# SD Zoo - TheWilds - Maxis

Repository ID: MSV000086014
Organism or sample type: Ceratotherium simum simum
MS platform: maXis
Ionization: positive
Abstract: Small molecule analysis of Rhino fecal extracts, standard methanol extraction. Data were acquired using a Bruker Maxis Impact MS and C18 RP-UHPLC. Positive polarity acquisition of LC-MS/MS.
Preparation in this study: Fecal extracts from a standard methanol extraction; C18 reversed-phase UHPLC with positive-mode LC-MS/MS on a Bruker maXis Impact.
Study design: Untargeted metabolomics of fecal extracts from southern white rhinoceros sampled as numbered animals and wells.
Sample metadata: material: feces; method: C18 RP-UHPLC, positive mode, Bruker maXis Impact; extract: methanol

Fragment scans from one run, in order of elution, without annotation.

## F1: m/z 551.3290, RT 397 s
mz,intensity
551.3293,100
123.0408,7
181.0836,6
137.0556,5
237.1084,5
309.1363,5
193.0865,4
509.2695,4
177.1116,4
548.3177,3
197.0799,3
451.2278,3
85.1031,3
211.0955,3
121.0654,3

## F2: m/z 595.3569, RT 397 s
mz,intensity
595.3564,100
237.1100,6
157.0207,5
177.1140,4
89.0611,3
353.1904,3
123.0768,3
237.0697,3
265.1236,2
133.0858,2

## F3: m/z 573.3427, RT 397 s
mz,intensity
573.3430,100
197.0780,9
255.1190,5
121.0646,5
181.0842,5
323.1446,4
271.1249,4
195.0908,4
125.0610,4

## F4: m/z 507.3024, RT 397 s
mz,intensity
507.3052,100
429.3200,16
121.0666,7
123.0426,6
165.0874,5
504.7949,5
89.0600,5

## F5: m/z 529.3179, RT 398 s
mz,intensity
529.3167,100
123.0412,23
137.0562,11
527.3170,9
253.1081,8
139.0081,6
223.0978,6
255.1253,6
163.0707,5
293.1318,5
526.7899,5

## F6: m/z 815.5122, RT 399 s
mz,intensity
815.5135,100
439.2054,2
137.0595,2
529.3104,2
437.2175,2
471.2307,2
197.0790,2

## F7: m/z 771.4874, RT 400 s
mz,intensity
771.4873,100
181.0891,1
353.1964,1

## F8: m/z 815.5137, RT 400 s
mz,intensity
815.5154,100
253.1056,3
197.0837,2
251.1336,2
123.0423,2
221.1125,2
179.0647,1
122.9521,1

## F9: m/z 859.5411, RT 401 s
mz,intensity
859.5393,100
249.1145,4
171.0523,4
401.0358,3

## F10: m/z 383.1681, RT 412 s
mz,intensity
121.0635,100
123.0411,79
255.1208,44
137.0573,41
123.0799,40
181.0824,39
179.0630,36
265.1014,32
95.0499,31
169.0433,26
193.0851,26
157.0191,26
253.1059,25
324.3249,22
179.1062,22
327.1765,21

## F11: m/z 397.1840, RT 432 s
mz,intensity
123.0434,100
209.0790,74
340.3530,65
237.1091,42
197.0714,38
121.0660,32
395.2116,30
211.0935,29
321.1329,28
255.1188,28
223.0910,27
267.1219,26

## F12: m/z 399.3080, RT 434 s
mz,intensity
399.3097,100
123.0431,13
209.0767,6
211.0871,5
181.0824,5
164.9214,4
109.1022,4
